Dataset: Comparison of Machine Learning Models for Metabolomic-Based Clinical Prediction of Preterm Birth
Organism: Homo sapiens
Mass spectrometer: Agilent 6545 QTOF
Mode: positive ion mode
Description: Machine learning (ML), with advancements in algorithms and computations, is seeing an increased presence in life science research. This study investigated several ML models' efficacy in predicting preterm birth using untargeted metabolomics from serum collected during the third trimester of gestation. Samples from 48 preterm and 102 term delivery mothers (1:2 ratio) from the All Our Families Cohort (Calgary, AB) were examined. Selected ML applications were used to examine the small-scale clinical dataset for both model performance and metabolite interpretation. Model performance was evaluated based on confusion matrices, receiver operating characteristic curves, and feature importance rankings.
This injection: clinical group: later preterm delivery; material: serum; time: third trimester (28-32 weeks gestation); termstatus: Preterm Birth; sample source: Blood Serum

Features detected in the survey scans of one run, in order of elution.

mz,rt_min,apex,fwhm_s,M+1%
445.312,10.14,9.9e2,8,-
540.821,10.15,6.2e2,5,-
574.379,10.15,6.2e2,11,66
298.177,10.15,3.5e3,4,17
618.245,10.15,7.1e2,7,-
490.634,10.15,6.6e2,15,-
267.172,10.16,3.1e3,4,-
309.182,10.16,2.2e3,5,-
292.654,10.16,1.6e3,6,30
312.229,10.16,9.2e2,5,-
140.068,10.17,2.1e3,6,-
582.892,10.17,1.3e3,13,65
585.370,10.18,4.1e3,13,62
869.579,10.18,1.6e3,12,-
345.165,10.18,5.4e2,5,-
435.293,10.19,8.2e2,12,-
490.968,10.19,5.6e2,14,-
605.327,10.19,6.9e2,4,-
870.582,10.20,7.3e2,11,-
425.283,10.20,5.7e2,2,-
586.373,10.20,9.7e2,12,-
365.192,10.20,6.1e2,9,-
561.381,10.21,9.4e2,12,-
702.443,10.21,8.9e2,11,65
443.806,10.21,1.8e3,11,46
446.786,10.22,3.3e3,10,-
349.161,10.22,6.9e2,4,-
366.299,10.23,7.1e2,3,-
630.477,10.23,6.2e2,10,-
544.336,10.24,1.9e3,5,-
475.959,10.24,8.6e2,10,89
321.240,10.24,5.6e2,8,-
319.223,10.24,1.5e3,5,-
552.364,10.24,8.0e2,14,64
560.879,10.25,1.7e3,12,-
280.654,10.25,1.5e3,4,36
680.932,10.26,9.9e2,12,49
461.284,10.27,8.2e2,13,-
322.200,10.29,5.8e2,4,-
825.553,10.29,2.5e3,11,-
680.431,10.29,1.3e3,13,-
243.135,10.29,7.1e2,6,-
413.280,10.29,6.1e2,13,-
204.138,10.30,1.6e3,4,-
372.273,10.30,2.6e3,3,19
538.866,10.30,1.8e3,12,-
281.210,10.30,8.2e2,4,-
371.179,10.30,7.0e2,3,-
203.599,10.31,1.3e3,4,29
293.208,10.31,1.0e3,6,-
826.556,10.31,9.8e2,11,-
530.353,10.31,9.6e2,12,50
511.287,10.31,6.8e2,4,-
422.295,10.31,6.2e2,9,-
665.442,10.32,6.5e2,3,-
461.618,10.33,6.1e2,12,-
658.417,10.33,1.8e3,13,-
539.368,10.33,1.1e3,12,36
421.793,10.34,1.5e3,11,-
259.631,10.34,9.5e2,4,-
424.772,10.34,2.6e3,12,-
542.347,10.35,1.3e3,12,-
502.289,10.35,1.1e3,4,32
621.416,10.35,9.8e2,4,32
178.088,10.36,1.1e3,4,28
438.296,10.36,2.0e3,3,18
333.166,10.36,8.5e2,4,-
460.278,10.37,6.1e2,4,-
577.391,10.37,1.8e3,3,26
399.174,10.37,1.3e3,3,-
354.262,10.37,7.5e2,4,-
335.181,10.37,7.4e2,4,-
393.157,10.37,7.0e2,4,-
410.147,10.37,5.5e2,3,-
416.164,10.38,8.8e2,4,-
249.184,10.39,1.6e3,4,-
655.939,10.39,7.6e2,12,-
658.919,10.39,1.3e3,12,-
224.093,10.39,7.5e2,4,-
285.153,10.40,3.6e3,4,34
548.377,10.40,3.5e3,3,24
533.364,10.40,3.2e3,4,23
513.340,10.40,2.0e3,3,31
367.244,10.40,7.9e2,4,-
528.409,10.40,6.6e2,4,-
569.299,10.41,1.5e3,3,37
575.315,10.41,9.9e2,3,32
365.135,10.41,9.4e2,4,-
285.202,10.41,9.1e2,4,-
294.139,10.41,6.5e2,4,-
524.657,10.41,6.2e2,14,-
587.270,10.41,5.7e2,4,-
576.409,10.41,1.9e3,4,-
489.338,10.42,3.9e3,4,22
519.833,10.42,3.5e3,13,38
402.759,10.42,1.4e3,13,-
484.382,10.42,6.8e2,5,-
634.428,10.42,6.0e2,13,-
781.527,10.43,3.6e3,10,33
263.198,10.43,1.0e3,12,-
247.227,10.43,8.1e2,3,-
341.207,10.43,5.4e2,10,-
636.404,10.44,2.7e3,13,25
516.853,10.44,2.2e3,13,53
402.258,10.44,3.4e3,13,-
508.338,10.44,1.0e3,13,-
336.310,10.44,7.2e2,3,-
440.357,10.44,6.2e2,4,-
291.251,10.44,6.2e2,3,-
292.284,10.44,5.4e2,3,-
289.641,10.45,1.9e3,5,34
104.107,10.45,1.6e3,5,-
533.148,10.45,8.5e2,3,-
606.306,10.45,6.3e2,7,-
629.313,10.45,6.0e2,5,-
140.068,10.45,1.6e3,4,-
451.229,10.45,9.2e2,3,-
623.297,10.45,6.2e2,5,-
288.640,10.45,5.7e2,6,-
290.639,10.46,8.8e2,5,48
352.304,10.46,5.5e2,4,-
396.330,10.46,5.9e2,4,-
327.249,10.47,1.1e3,6,-
545.379,10.47,1.4e3,3,39
480.343,10.48,1.7e3,6,-
353.228,10.48,7.2e2,4,-
502.325,10.48,6.1e2,5,-
636.906,10.49,1.7e3,15,-
510.315,10.49,6.2e2,12,-
482.359,10.49,3.0e3,5,24
249.124,10.49,2.2e3,4,-
300.089,10.49,8.0e2,3,-
504.350,10.50,3.3e3,4,29
199.093,10.50,2.4e3,4,28
203.107,10.50,1.7e3,4,21
503.257,10.50,1.4e3,3,26
497.242,10.50,1.2e3,4,29
318.062,10.50,9.6e2,3,-
441.283,10.50,8.7e2,3,-
161.096,10.50,4.1e3,4,14
277.179,10.50,2.0e3,4,19
57.069,10.50,1.3e3,4,-
259.063,10.50,9.8e2,4,-
418.740,10.50,8.8e2,3,55
633.926,10.50,8.2e2,14,-
175.111,10.50,7.9e2,3,-
178.581,10.50,7.7e2,5,-
258.111,10.50,7.6e2,4,-
515.213,10.50,5.6e2,3,-
331.223,10.51,1.2e3,8,-
367.148,10.51,1.0e3,4,-
361.131,10.51,8.0e2,4,-
249.626,10.51,7.7e2,4,-
614.391,10.53,3.6e3,12,57
494.840,10.53,1.9e3,12,-
738.503,10.54,1.3e3,10,-
611.913,10.54,1.1e3,14,68
495.342,10.55,1.1e3,13,-
495.306,10.55,8.1e2,13,-
547.380,10.55,2.1e3,8,-
498.321,10.55,1.1e3,13,-
486.327,10.55,9.9e2,12,-
509.982,10.55,6.0e2,15,-
615.394,10.56,9.7e2,10,-
313.213,10.56,5.8e2,9,-
321.238,10.56,5.7e2,5,-
283.224,10.57,1.4e3,5,-
380.245,10.57,1.0e3,11,-
732.545,10.58,5.7e2,11,-
495.641,10.59,7.0e2,12,-
351.249,10.60,6.0e2,4,-
480.965,10.61,6.3e2,11,-
493.311,10.61,5.8e2,4,46
593.381,10.62,9.6e2,13,-
592.880,10.62,2.8e3,13,-
709.451,10.62,8.5e2,13,69
361.233,10.62,6.3e2,4,-
589.900,10.63,1.4e3,13,60
581.386,10.63,5.5e2,9,-
317.208,10.64,9.6e2,5,-
335.181,10.64,8.2e2,4,-
472.827,10.65,2.0e3,11,50
124.964,10.65,8.7e2,57,-
399.198,10.65,8.5e2,4,-
480.631,10.65,7.8e2,12,-
927.620,10.65,6.9e2,11,-
592.378,10.66,4.2e3,13,-
178.580,10.66,1.2e3,4,33
399.249,10.66,1.2e3,3,-
277.179,10.66,2.0e3,4,22
199.093,10.66,9.4e2,4,-
262.143,10.66,6.6e2,4,-
464.313,10.67,1.4e3,8,27
335.218,10.67,9.5e2,5,-
69.994,10.68,3.0e3,138,-
140.951,10.68,6.8e2,76,-
283.224,10.69,1.4e3,6,-
142.976,10.69,1.2e3,47,-
694.477,10.70,1.0e3,11,-
91.008,10.70,9.5e2,127,-
570.867,10.71,2.7e3,14,12
311.197,10.71,1.3e3,6,-
559.373,10.71,7.5e2,12,-
693.474,10.71,3.6e3,10,-
567.887,10.71,1.7e3,12,53
465.955,10.72,7.9e2,12,83
70.991,10.73,1.4e3,95,-
687.439,10.73,1.1e3,14,77
371.275,10.73,9.6e2,15,-
883.594,10.74,1.3e3,11,-
503.354,10.74,7.8e2,8,-
397.197,10.75,5.4e2,6,-
450.814,10.77,1.5e3,11,59
354.262,10.77,1.4e3,4,23
442.300,10.78,6.9e2,9,53
884.597,10.78,5.4e2,12,-
281.172,10.79,1.0e3,6,-
335.124,10.79,1.6e3,3,27
567.349,10.79,1.6e3,5,28
665.927,10.79,1.1e3,14,-
549.355,10.81,1.1e3,12,-
546.376,10.81,1.0e3,11,-
662.947,10.81,7.2e2,12,67
367.187,10.81,1.2e3,5,25
665.425,10.82,1.7e3,14,32
548.853,10.83,2.9e3,13,-
537.361,10.83,7.2e2,12,61
529.329,10.83,5.4e2,15,-
545.874,10.83,1.6e3,13,-
508.375,10.84,1.1e3,8,27
295.166,10.84,7.9e2,4,-
409.197,10.86,2.3e3,4,27
429.302,10.86,5.7e2,11,-
431.279,10.88,3.9e3,12,41
640.935,10.88,8.4e2,14,-
428.801,10.88,9.6e2,12,-
649.448,10.89,2.1e3,9,37
514.654,10.89,7.0e2,13,82
840.571,10.89,6.3e2,11,-
314.304,10.89,8.8e2,3,-
354.263,10.90,3.7e3,3,23
641.436,10.90,6.0e2,11,-
839.568,10.91,1.7e3,10,-
518.367,10.91,1.1e3,3,38
309.204,10.91,9.5e2,3,-
326.231,10.91,7.5e2,3,-
695.395,10.91,6.9e2,2,49
517.274,10.91,6.6e2,2,-
339.157,10.92,2.3e3,4,18
490.335,10.92,5.9e2,3,-
465.244,10.92,1.1e3,3,-
369.127,10.92,6.9e2,2,-
643.412,10.93,2.1e3,13,69
524.363,10.93,1.0e3,12,-
239.131,10.93,5.5e2,3,-
579.291,10.94,3.6e3,4,31
280.160,10.94,1.1e3,4,-
324.216,10.95,3.6e3,5,19
515.347,10.95,7.7e2,12,-
409.197,10.96,2.3e3,5,26
411.092,10.97,1.6e3,4,38
523.861,10.97,1.5e3,14,-
445.293,10.97,6.9e2,3,-
618.921,10.98,8.3e2,12,-
500.313,10.99,6.3e2,11,-
315.228,11.00,9.6e2,9,-
619.423,11.00,5.7e2,14,-
621.901,11.00,1.8e3,13,37
591.406,11.01,6.9e2,4,-
499.978,11.01,5.4e2,15,-
354.263,11.03,1.9e3,4,20
795.542,11.04,1.6e3,10,45
547.380,11.04,8.6e2,5,-
309.205,11.04,8.2e2,4,-
409.265,11.04,2.1e3,12,42
353.207,11.04,1.0e3,4,-
621.399,11.05,2.6e3,13,-
485.303,11.05,6.9e2,10,87
493.334,11.05,5.5e2,11,-
503.354,11.07,1.6e3,4,-
605.422,11.07,8.6e2,9,39
501.848,11.08,1.4e3,13,52
327.228,11.09,2.2e3,4,20
331.223,11.09,1.1e3,6,-
459.328,11.09,2.3e3,4,23
92.503,11.09,6.1e2,54,-
716.459,11.10,5.7e2,13,-
599.887,11.10,1.8e3,13,-
415.302,11.11,3.8e3,4,19
91.504,11.11,3.4e3,135,-
600.389,11.12,7.2e2,13,-
596.908,11.13,9.6e2,13,68
166.071,11.13,6.4e2,3,-
186.583,11.13,1.5e3,3,-
470.627,11.14,5.6e2,12,-
694.947,11.15,6.2e2,15,-
599.386,11.15,2.7e3,14,-
581.364,11.16,9.2e2,7,34
203.971,11.18,6.0e2,84,-
751.516,11.19,1.4e3,10,-
480.337,11.20,6.3e2,13,-
482.313,11.20,4.0e3,11,56
361.176,11.21,2.0e3,6,23
297.239,11.21,8.7e2,11,-
752.519,11.21,6.3e2,9,-
479.835,11.21,1.2e3,12,-
483.316,11.21,7.4e2,11,-
694.445,11.21,7.1e2,12,-
545.306,11.21,6.6e2,3,-
577.373,11.23,2.7e3,12,64
672.935,11.23,7.5e2,12,-
574.895,11.25,1.1e3,13,-
578.375,11.25,6.5e2,13,-
575.396,11.27,7.0e2,13,-
349.176,11.28,1.5e3,4,-
439.187,11.30,1.1e3,4,27
672.432,11.30,9.6e2,14,-
211.112,11.31,5.8e2,3,-
201.976,11.33,1.1e3,91,-
509.307,11.34,1.4e3,7,31
556.363,11.35,5.9e2,12,-
460.299,11.35,2.7e3,12,16
361.176,11.35,2.0e3,4,-
321.239,11.35,6.9e2,6,-
391.187,11.37,1.1e3,4,-
552.882,11.37,9.5e2,13,56
650.921,11.37,8.6e2,12,-
555.360,11.37,2.8e3,11,56
460.801,11.37,1.3e3,11,-
707.490,11.38,9.3e2,10,36
650.420,11.39,1.1e3,13,34
457.822,11.40,7.4e2,13,-
649.447,11.40,6.7e2,6,-
315.228,11.44,6.1e2,10,-
313.213,11.44,3.4e3,4,17
479.260,11.45,1.5e3,4,32
605.421,11.45,8.1e2,6,-
327.228,11.45,1.1e3,4,-
533.347,11.47,2.4e3,12,-
561.396,11.47,1.1e3,6,25
723.426,11.47,8.5e2,3,-
438.287,11.49,1.5e3,11,-
353.172,11.50,6.8e2,3,-
533.848,11.50,1.3e3,12,-
303.230,11.51,6.4e2,5,-
625.929,11.51,6.0e2,11,-
628.407,11.51,1.3e3,13,71
530.869,11.51,9.2e2,13,64
517.369,11.51,8.4e2,6,-
348.288,11.51,7.7e2,4,-
438.788,11.51,7.3e2,12,-
325.213,11.52,1.5e3,5,24
473.343,11.54,9.0e2,6,29
233.190,11.54,5.8e2,3,-
429.317,11.58,1.0e3,6,-
606.895,11.60,7.8e2,13,-
512.502,11.61,2.0e3,5,29
385.291,11.61,5.4e2,6,-
511.334,11.64,1.7e3,13,55
508.856,11.64,7.5e2,12,-
425.213,11.65,5.4e2,4,-
606.394,11.66,1.2e3,15,-
228.232,11.67,1.6e3,4,-
603.916,11.67,5.9e2,14,-
311.218,11.68,8.8e2,3,-
416.273,11.69,6.5e2,11,-
549.338,11.70,2.2e3,3,30
493.275,11.72,1.9e3,3,28
581.903,11.75,5.4e2,12,-
341.265,11.76,1.2e3,4,-
385.291,11.76,5.5e2,4,-
315.228,11.76,1.6e3,3,26
297.239,11.77,1.6e3,4,22
584.882,11.77,7.3e2,12,-
199.169,11.78,2.4e3,4,15
111.117,11.78,1.6e3,4,-
332.279,11.78,1.3e3,6,-
489.321,11.79,1.3e3,12,56
584.381,11.79,1.1e3,13,-
313.234,11.83,9.7e2,4,-
303.231,11.83,7.3e2,3,-
361.146,11.83,5.5e2,3,-
359.150,11.83,9.7e2,3,-
103.955,11.86,2.1e3,91,-
124.087,11.87,1.2e3,95,-
146.980,11.87,3.6e3,90,-
657.427,11.89,5.6e2,12,-
562.367,11.90,1.0e3,12,71
449.227,11.90,9.2e2,3,-
472.304,11.91,1.2e3,3,-
317.205,11.92,5.5e2,3,-
335.150,11.92,2.3e3,4,19
279.231,11.92,6.2e2,4,-
466.533,11.93,1.8e3,7,31
496.361,11.93,5.9e2,3,-
473.287,11.94,1.0e3,4,25
467.307,11.95,7.3e2,9,59
105.953,11.97,9.4e2,85,-
111.020,11.98,6.7e2,108,-
421.254,11.98,5.8e2,7,-
